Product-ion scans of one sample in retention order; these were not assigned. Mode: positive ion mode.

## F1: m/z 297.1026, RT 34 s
m/z & Intensität \\
122.0720 & 69 \\
123.0782 & 7 \\
269.1074 & 6 \\
297.1033 & 100 \\

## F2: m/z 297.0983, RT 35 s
m/z & Intensität \\
81.0476 & 2 \\
122.0708 & 38 \\
123.0781 & 8 \\
148.0424 & 2 \\
163.0965 & 2 \\
192.0585 & 4 \\
205.1431 & 4 \\
269.1091 & 6 \\
270.1117 & 2 \\
297.1002 & 100 \\

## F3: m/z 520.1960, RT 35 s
m/z & Intensität \\
135.0241 & 16 \\
137.0463 & 18 \\
152.0561 & 100 \\
153.0585 & 12 \\
174.0392 & 11 \\
235.0380 & 9 \\
259.0889 & 10 \\
266.1349 & 12 \\
431.1790 & 10 \\
487.0951 & 9 \\

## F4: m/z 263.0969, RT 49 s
m/z & Intensität \\
122.0725 & 12 \\
136.0763 & 7 \\
136.9321 & 8 \\
147.0762 & 8 \\
180.0419 & 10 \\
199.0974 & 8 \\
222.0699 & 12 \\
233.0837 & 9 \\
246.0811 & 7 \\
263.0935 & 100 \\

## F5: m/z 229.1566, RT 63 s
m/z & Intensität \\
84.9621 & 100 \\
163.9382 & 50 \\
182.9067 & 73 \\
183.1109 & 77 \\
184.0974 & 64 \\
186.0994 & 59 \\
204.9632 & 86 \\
211.1122 & 84 \\
224.1158 & 73 \\
229.1547 & 82 \\

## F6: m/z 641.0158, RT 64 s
m/z & Intensität \\
189.0307 & 81 \\
290.0064 & 66 \\
344.0760 & 61 \\
385.9488 & 54 \\
399.9240 & 78 \\
422.0612 & 59 \\
475.9992 & 100 \\
594.4904 & 56 \\
620.0200 & 59 \\
623.0212 & 73 \\

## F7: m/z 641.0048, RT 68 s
m/z & Intensität \\
184.0745 & 31 \\
286.9896 & 39 \\
332.0107 & 31 \\
375.2446 & 44 \\
518.0227 & 54 \\
536.0003 & 35 \\
553.8012 & 36 \\
582.0266 & 47 \\
602.0183 & 37 \\
641.0096 & 100 \\

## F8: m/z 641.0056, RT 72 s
m/z & Intensität \\
182.0702 & 35 \\
204.9894 & 25 \\
229.9538 & 33 \\
261.0489 & 30 \\
301.1118 & 30 \\
317.8243 & 25 \\
534.5405 & 26 \\
587.9808 & 25 \\
602.0188 & 65 \\
641.0150 & 100 \\

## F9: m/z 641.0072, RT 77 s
m/z & Intensität \\
246.9281 & 69 \\
290.9200 & 71 \\
399.1632 & 71 \\
473.5399 & 69 \\
481.0060 & 74 \\
498.6818 & 64 \\
509.8493 & 95 \\
562.0161 & 100 \\
573.5891 & 79 \\
607.9470 & 88 \\

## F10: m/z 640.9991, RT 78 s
m/z & Intensität \\
276.9550 & 100 \\
291.9873 & 74 \\
353.1179 & 88 \\
408.0011 & 74 \\
415.4939 & 79 \\
455.9869 & 88 \\
526.5807 & 88 \\
560.1226 & 91 \\
602.0127 & 82 \\
602.0573 & 74 \\

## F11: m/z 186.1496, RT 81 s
m/z & Intensität \\
84.9594 & 7 \\
114.9676 & 8 \\
117.9764 & 6 \\
122.9684 & 7 \\
124.1209 & 8 \\
128.9865 & 7 \\
139.0316 & 10 \\
161.9739 & 14 \\
181.9509 & 11 \\
186.1493 & 100 \\

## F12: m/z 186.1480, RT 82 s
m/z & Intensität \\
89.9397 & 8 \\
127.0771 & 13 \\
145.9200 & 8 \\
145.9681 & 10 \\
159.0319 & 10 \\
161.9668 & 11 \\
163.0501 & 17 \\
163.9420 & 11 \\
179.9535 & 9 \\
186.1485 & 100 \\

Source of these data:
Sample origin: Homo sapiens
Instrument: maXis
Study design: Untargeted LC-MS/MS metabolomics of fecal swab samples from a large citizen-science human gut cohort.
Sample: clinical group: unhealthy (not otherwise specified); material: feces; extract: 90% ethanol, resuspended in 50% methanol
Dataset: AmericanGut3K dataset
Repository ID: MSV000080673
